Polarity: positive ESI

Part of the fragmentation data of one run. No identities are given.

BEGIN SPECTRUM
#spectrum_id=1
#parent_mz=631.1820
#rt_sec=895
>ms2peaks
73.050 (8)
227.041 (6)
281.050 (7)
345.025 (5)
405.221 (6)
437.864 (9)
534.129 (6)
593.414 (9)
594.379 (8)
631.179 (1000)
END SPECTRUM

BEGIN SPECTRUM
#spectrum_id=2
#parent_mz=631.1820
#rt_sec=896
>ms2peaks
207.029 (7)
281.061 (5)
286.312 (6)
345.028 (6)
465.871 (6)
631.181 (1000)
END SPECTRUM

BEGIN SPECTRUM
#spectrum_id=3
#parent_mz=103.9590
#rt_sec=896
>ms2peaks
79.054 (357)
91.059 (235)
92.054 (1000)
93.060 (796)
END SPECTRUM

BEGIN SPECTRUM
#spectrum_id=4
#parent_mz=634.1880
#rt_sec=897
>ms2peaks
97.101 (57)
172.131 (18)
236.204 (18)
301.285 (20)
375.122 (41)
416.350 (22)
575.498 (19)
581.459 (18)
606.567 (17)
634.179 (1000)
END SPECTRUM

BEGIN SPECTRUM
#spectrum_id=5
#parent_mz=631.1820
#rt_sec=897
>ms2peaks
269.003 (6)
281.063 (5)
283.050 (21)
631.182 (1000)
END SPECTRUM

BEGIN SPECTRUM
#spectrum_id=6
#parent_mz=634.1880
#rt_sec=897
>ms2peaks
147.075 (86)
199.066 (23)
318.220 (26)
362.189 (21)
410.878 (23)
495.508 (36)
577.861 (21)
587.342 (21)
587.488 (39)
634.179 (1000)
END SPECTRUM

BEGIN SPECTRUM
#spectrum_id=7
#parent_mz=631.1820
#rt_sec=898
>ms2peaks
207.133 (14)
248.233 (8)
264.284 (12)
269.009 (8)
285.060 (8)
325.748 (6)
385.182 (12)
430.158 (6)
500.399 (11)
631.180 (1000)
END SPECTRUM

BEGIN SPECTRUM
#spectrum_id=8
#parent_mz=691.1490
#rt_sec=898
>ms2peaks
281.058 (7)
592.180 (7)
691.147 (1000)
END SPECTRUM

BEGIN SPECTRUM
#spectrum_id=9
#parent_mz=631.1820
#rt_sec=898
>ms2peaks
123.084 (7)
151.049 (8)
264.276 (16)
283.059 (13)
328.124 (8)
436.909 (10)
558.492 (22)
561.343 (13)
585.523 (6)
631.180 (1000)
END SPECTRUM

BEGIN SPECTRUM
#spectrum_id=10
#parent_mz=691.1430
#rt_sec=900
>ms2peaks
149.046 (6)
691.146 (1000)
END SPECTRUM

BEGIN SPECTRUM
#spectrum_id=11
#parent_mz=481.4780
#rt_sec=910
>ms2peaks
88.079 (300)
240.237 (1000)
241.240 (109)
242.253 (304)
243.256 (32)
252.233 (24)
END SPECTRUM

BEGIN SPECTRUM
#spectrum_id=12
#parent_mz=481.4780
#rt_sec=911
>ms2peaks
88.079 (260)
212.244 (24)
240.237 (1000)
241.240 (122)
242.252 (333)
243.257 (41)
END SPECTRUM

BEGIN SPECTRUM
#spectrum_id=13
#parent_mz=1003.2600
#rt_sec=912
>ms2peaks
266.998 (7)
329.209 (5)
677.482 (9)
678.485 (5)
693.477 (11)
694.472 (6)
694.502 (6)
983.696 (7)
1001.715 (27)
1003.256 (1000)
END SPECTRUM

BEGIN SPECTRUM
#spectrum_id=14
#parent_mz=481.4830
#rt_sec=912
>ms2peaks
88.079 (263)
240.237 (1000)
241.241 (130)
242.253 (295)
243.257 (49)
252.239 (30)
END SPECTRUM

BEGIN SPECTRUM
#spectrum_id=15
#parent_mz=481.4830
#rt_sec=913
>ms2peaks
88.079 (257)
240.238 (1000)
241.240 (148)
242.252 (299)
243.255 (35)
END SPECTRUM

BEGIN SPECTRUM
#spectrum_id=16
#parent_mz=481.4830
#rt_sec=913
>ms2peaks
88.079 (302)
240.237 (1000)
241.240 (129)
242.253 (311)
243.258 (44)
252.238 (23)
END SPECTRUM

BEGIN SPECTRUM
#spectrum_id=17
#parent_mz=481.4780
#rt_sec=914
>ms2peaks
88.079 (270)
240.237 (1000)
241.241 (134)
242.252 (327)
243.255 (37)
END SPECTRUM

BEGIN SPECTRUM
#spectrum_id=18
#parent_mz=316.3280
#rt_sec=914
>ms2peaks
70.067 (288)
85.103 (124)
88.078 (298)
94.060 (110)
106.088 (1000)
135.120 (90)
146.940 (110)
236.157 (98)
298.322 (224)
316.329 (605)
END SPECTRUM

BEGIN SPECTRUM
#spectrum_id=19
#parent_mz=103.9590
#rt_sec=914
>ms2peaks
65.046 (330)
67.058 (112)
77.043 (363)
78.036 (228)
79.057 (102)
80.052 (153)
92.041 (219)
92.054 (1000)
93.061 (688)
END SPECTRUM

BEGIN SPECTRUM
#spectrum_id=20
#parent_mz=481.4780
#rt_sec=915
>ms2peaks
88.079 (265)
240.237 (1000)
241.240 (116)
242.253 (357)
243.258 (37)
252.244 (21)
END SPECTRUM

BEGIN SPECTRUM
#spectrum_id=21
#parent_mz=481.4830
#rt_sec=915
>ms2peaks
88.079 (294)
212.242 (26)
240.237 (1000)
241.240 (139)
242.253 (335)
243.257 (47)
252.239 (30)
END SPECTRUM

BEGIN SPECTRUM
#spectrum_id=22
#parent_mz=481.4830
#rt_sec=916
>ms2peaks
88.079 (267)
212.243 (27)
240.237 (1000)
241.242 (118)
242.253 (301)
243.256 (48)
END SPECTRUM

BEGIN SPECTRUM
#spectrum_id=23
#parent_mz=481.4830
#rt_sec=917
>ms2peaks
88.079 (243)
212.242 (24)
240.237 (1000)
241.240 (99)
242.253 (280)
243.257 (36)
252.238 (20)
END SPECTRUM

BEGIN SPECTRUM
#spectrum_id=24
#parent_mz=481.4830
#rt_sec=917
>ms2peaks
88.079 (255)
240.237 (1000)
241.241 (111)
242.253 (283)
243.256 (38)
252.241 (21)
END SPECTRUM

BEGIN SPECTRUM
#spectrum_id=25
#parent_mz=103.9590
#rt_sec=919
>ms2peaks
65.041 (283)
66.045 (1000)
67.047 (377)
77.044 (181)
78.031 (188)
80.048 (196)
92.054 (455)
93.061 (361)
END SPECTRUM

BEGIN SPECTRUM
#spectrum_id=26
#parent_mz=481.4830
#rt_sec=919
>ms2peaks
72.047 (21)
88.079 (259)
212.241 (33)
240.237 (1000)
241.240 (122)
242.253 (327)
243.256 (27)
252.238 (24)
END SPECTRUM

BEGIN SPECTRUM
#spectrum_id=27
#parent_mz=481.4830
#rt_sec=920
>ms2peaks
88.079 (252)
212.241 (25)
240.237 (1000)
241.241 (123)
242.253 (294)
243.256 (40)
252.240 (25)
254.253 (26)
END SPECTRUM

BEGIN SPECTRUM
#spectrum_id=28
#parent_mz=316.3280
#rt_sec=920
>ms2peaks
70.068 (239)
88.080 (1000)
89.077 (92)
106.091 (741)
119.909 (154)
201.062 (103)
203.101 (63)
237.110 (69)
254.306 (83)
298.314 (226)
END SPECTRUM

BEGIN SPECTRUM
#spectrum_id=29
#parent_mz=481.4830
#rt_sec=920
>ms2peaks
88.079 (242)
212.243 (20)
240.238 (1000)
241.240 (114)
242.254 (267)
243.253 (38)
252.238 (25)
END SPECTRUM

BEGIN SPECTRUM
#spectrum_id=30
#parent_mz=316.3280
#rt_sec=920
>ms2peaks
70.058 (64)
70.068 (77)
85.109 (80)
87.066 (56)
88.078 (1000)
106.089 (628)
135.126 (53)
238.109 (125)
298.316 (203)
316.326 (340)
END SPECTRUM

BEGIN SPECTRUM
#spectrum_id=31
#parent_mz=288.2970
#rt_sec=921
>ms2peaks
70.067 (492)
77.042 (71)
85.106 (74)
88.079 (913)
102.089 (84)
102.096 (95)
106.089 (1000)
107.092 (88)
250.966 (71)
288.294 (446)
END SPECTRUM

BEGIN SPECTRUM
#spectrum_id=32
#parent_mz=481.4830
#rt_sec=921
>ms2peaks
88.079 (271)
212.244 (22)
240.238 (1000)
241.242 (113)
242.253 (307)
243.257 (37)
252.237 (22)
END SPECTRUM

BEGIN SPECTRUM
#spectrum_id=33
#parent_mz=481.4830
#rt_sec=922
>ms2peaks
88.079 (285)
240.237 (1000)
241.240 (111)
242.252 (298)
243.255 (38)
END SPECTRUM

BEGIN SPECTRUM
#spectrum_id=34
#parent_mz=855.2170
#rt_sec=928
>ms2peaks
855.217 (1000)
855.605 (5)
END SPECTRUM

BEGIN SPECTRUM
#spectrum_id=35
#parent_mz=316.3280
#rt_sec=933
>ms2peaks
70.070 (283)
71.070 (95)
88.078 (1000)
102.099 (242)
103.959 (64)
106.091 (424)
249.111 (72)
299.323 (89)
300.327 (67)
316.328 (500)
END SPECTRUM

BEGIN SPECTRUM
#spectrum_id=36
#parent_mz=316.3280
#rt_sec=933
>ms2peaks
70.066 (367)
88.079 (910)
89.082 (136)
102.095 (173)
106.091 (415)
110.077 (86)
254.286 (110)
272.300 (177)
278.150 (86)
316.329 (1000)
END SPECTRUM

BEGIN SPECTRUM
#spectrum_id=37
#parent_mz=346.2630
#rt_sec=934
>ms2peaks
109.014 (36)
136.027 (17)
148.027 (23)
149.033 (395)
150.040 (84)
151.031 (14)
162.041 (291)
163.047 (29)
176.053 (14)
346.263 (1000)
END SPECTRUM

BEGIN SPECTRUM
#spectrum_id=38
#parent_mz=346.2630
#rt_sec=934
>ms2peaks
109.015 (48)
117.061 (17)
136.025 (26)
148.026 (16)
149.033 (530)
150.040 (104)
162.041 (261)
163.048 (41)
176.057 (18)
346.263 (1000)
END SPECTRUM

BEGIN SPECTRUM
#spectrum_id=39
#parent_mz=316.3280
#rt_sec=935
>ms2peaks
70.067 (266)
88.079 (1000)
89.084 (92)
106.072 (83)
106.092 (567)
138.039 (111)
213.070 (70)
297.309 (62)
298.313 (128)
316.327 (663)
END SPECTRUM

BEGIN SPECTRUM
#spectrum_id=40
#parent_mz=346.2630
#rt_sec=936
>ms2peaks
109.014 (25)
136.026 (24)
148.024 (24)
149.033 (498)
150.038 (106)
151.033 (15)
162.040 (264)
163.044 (21)
176.056 (15)
346.262 (1000)
END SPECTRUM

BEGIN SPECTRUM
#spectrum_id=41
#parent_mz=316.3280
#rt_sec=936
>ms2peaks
70.070 (61)
70.076 (52)
88.079 (1000)
102.091 (46)
106.088 (563)
149.107 (55)
156.068 (55)
187.093 (79)
225.129 (79)
316.326 (549)
END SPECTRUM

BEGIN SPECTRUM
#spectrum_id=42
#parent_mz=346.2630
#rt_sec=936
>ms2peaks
109.013 (45)
117.058 (19)
136.026 (29)
148.026 (26)
149.033 (435)
150.039 (94)
162.041 (257)
163.045 (32)
176.058 (15)
346.263 (1000)
END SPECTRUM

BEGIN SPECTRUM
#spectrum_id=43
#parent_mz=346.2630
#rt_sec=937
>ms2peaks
109.013 (35)
136.026 (18)
148.026 (32)
149.033 (439)
150.039 (76)
162.041 (223)
163.046 (47)
164.036 (20)
176.053 (16)
346.262 (1000)
END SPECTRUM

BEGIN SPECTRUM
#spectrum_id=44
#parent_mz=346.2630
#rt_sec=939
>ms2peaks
109.014 (45)
148.023 (29)
149.033 (423)
150.039 (51)
151.031 (25)
162.041 (184)
163.045 (42)
176.054 (26)
177.064 (22)
346.262 (1000)
END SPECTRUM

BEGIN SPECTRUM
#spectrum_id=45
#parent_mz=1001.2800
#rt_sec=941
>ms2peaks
269.003 (5)
329.214 (7)
347.220 (12)
677.491 (5)
693.479 (22)
694.481 (6)
1001.279 (1000)
END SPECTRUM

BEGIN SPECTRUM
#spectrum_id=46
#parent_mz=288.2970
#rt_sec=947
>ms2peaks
70.068 (357)
88.080 (697)
102.095 (383)
106.089 (1000)
107.092 (79)
134.063 (83)
222.972 (88)
252.949 (71)
270.288 (73)
288.296 (278)
END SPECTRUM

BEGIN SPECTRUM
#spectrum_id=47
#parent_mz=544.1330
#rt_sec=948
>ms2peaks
543.130 (1000)
543.482 (7)
544.129 (583)
END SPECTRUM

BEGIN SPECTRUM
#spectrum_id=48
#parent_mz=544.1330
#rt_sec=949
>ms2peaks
543.129 (1000)
544.129 (562)
END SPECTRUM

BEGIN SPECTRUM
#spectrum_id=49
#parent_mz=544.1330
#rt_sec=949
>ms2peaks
543.129 (1000)
543.194 (8)
544.129 (563)
END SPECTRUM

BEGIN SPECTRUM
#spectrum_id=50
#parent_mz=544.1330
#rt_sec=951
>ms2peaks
543.128 (1000)
543.192 (12)
544.128 (574)
END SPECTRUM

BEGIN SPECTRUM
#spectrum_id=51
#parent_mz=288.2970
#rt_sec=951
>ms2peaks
70.067 (394)
88.080 (1000)
89.083 (141)
102.095 (120)
106.091 (992)
203.006 (124)
226.910 (162)
248.993 (214)
250.974 (153)
288.299 (386)
END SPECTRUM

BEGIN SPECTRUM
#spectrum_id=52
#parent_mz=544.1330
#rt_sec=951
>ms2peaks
543.128 (1000)
544.128 (543)
END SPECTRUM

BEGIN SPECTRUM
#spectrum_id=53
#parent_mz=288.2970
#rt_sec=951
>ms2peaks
70.068 (241)
88.079 (1000)
102.092 (155)
106.090 (449)
107.093 (107)
205.025 (82)
206.022 (85)
248.994 (212)
270.287 (78)
288.295 (68)
END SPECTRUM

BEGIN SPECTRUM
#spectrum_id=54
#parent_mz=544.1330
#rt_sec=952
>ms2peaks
543.129 (1000)
544.128 (608)
544.195 (6)
END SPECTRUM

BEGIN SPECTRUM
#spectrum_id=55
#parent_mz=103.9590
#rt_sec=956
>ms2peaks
66.050 (124)
67.056 (114)
79.057 (150)
80.053 (129)
92.053 (1000)
93.061 (635)
END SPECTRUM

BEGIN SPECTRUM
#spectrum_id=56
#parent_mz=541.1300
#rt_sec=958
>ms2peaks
283.055 (6)
541.129 (1000)
END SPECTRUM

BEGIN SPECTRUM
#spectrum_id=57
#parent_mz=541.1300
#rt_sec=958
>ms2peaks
541.130 (1000)
END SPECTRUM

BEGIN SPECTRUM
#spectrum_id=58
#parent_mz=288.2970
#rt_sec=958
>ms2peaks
70.068 (385)
88.079 (1000)
89.079 (49)
106.090 (435)
107.087 (67)
178.972 (43)
205.017 (76)
270.288 (52)
270.329 (51)
288.293 (515)
END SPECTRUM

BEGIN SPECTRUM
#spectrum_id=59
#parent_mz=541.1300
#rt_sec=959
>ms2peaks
437.536 (10)
541.130 (1000)
END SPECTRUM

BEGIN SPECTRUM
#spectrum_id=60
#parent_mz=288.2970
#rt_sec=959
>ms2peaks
68.975 (50)
70.070 (328)
85.105 (85)
88.078 (1000)
102.096 (157)
106.088 (827)
203.017 (55)
242.253 (62)
250.968 (203)
270.280 (78)
END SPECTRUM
